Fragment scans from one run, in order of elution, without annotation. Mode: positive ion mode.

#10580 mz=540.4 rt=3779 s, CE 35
top (over 50%) | 534.5
mid (5 to 20%) | 522.7
low (up to 5%) | 535.4, 326.8

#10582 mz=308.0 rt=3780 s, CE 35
top (over 50%) | 289.8
mid (5 to 20%) | 280.8, 266.8
low (up to 5%) | 298.3, 264.8

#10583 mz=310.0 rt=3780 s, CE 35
top (over 50%) | 302.0, 292.8, 291.9, 281.9, 267.7
mid (5 to 20%) | 306.8, 289.9, 191.8, 172.8

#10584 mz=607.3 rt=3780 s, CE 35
top (over 50%) | 606.9

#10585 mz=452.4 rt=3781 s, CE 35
top (over 50%) | 434.7

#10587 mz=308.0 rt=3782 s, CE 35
top (over 50%) | 290.8
high (20 to 50%) | 271.8, 261.9
mid (5 to 20%) | 266.9

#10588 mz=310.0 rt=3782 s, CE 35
top (over 50%) | 291.7
high (20 to 50%) | 282.8, 281.3
mid (5 to 20%) | 251.9, 221.8

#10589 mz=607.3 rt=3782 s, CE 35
top (over 50%) | 606.9

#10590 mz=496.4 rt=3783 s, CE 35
top (over 50%) | 478.6
high (20 to 50%) | 496.8
mid (5 to 20%) | 479.8, 282.8

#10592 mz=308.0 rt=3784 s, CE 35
top (over 50%) | 289.9, 287.8, 263.8
high (20 to 50%) | 289.0

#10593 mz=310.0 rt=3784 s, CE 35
top (over 50%) | 291.7
high (20 to 50%) | 297.8
low (up to 5%) | 307.8

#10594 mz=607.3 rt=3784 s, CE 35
top (over 50%) | 606.9

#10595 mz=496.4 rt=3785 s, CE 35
top (over 50%) | 478.7
high (20 to 50%) | 496.8
mid (5 to 20%) | 479.7, 282.9

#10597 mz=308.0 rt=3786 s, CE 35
top (over 50%) | 290.9

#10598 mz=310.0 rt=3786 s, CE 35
top (over 50%) | 281.8, 268.0
high (20 to 50%) | 292.8, 288.7, 282.7, 268.7
mid (5 to 20%) | 286.3, 263.7, 251.8

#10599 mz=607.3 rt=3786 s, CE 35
top (over 50%) | 606.9

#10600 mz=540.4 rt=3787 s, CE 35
top (over 50%) | 534.5
mid (5 to 20%) | 522.6
low (up to 5%) | 540.8, 535.6, 326.8

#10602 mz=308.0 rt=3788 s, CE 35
top (over 50%) | 307.6
low (up to 5%) | 290.7, 275.8, 272.7, 266.9, 266.0

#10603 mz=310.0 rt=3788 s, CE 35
top (over 50%) | 291.9
high (20 to 50%) | 292.8, 251.9, 216.8
mid (5 to 20%) | 281.9, 273.7, 263.9

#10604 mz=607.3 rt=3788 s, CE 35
top (over 50%) | 606.9

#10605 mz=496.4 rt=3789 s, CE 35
top (over 50%) | 478.8
high (20 to 50%) | 478.2
mid (5 to 20%) | 479.8, 282.8

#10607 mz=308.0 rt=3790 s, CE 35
top (over 50%) | 290.1
high (20 to 50%) | 290.8, 284.9

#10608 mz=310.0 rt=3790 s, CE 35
top (over 50%) | 281.9, 268.2
high (20 to 50%) | 291.9, 286.1
mid (5 to 20%) | 289.8, 282.9, 268.8, 178.8

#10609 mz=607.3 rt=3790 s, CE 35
top (over 50%) | 606.9

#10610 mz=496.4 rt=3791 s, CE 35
top (over 50%) | 478.8
high (20 to 50%) | 478.2
mid (5 to 20%) | 479.9, 283.8, 282.8

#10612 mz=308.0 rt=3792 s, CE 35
top (over 50%) | 298.3, 289.9, 265.9
high (20 to 50%) | 290.7, 279.7
mid (5 to 20%) | 234.8

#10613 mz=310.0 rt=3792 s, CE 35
top (over 50%) | 291.9
high (20 to 50%) | 300.8, 281.8, 274.0, 151.8
mid (5 to 20%) | 299.8, 205.8

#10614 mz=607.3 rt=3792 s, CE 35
top (over 50%) | 606.9

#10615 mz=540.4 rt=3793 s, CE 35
top (over 50%) | 534.6
mid (5 to 20%) | 522.7, 326.8
low (up to 5%) | 536.2, 535.5

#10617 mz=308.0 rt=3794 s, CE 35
top (over 50%) | 290.7
mid (5 to 20%) | 279.7

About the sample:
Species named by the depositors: Solanum lycopersicum
Mass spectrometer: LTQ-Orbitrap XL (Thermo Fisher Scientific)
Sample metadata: cultivar: Micro-Tom; tissue: fruit; organism: Solanum lycopersicum; dev stage: stage 3 fruit; ecotype: Micro-Tom
Title: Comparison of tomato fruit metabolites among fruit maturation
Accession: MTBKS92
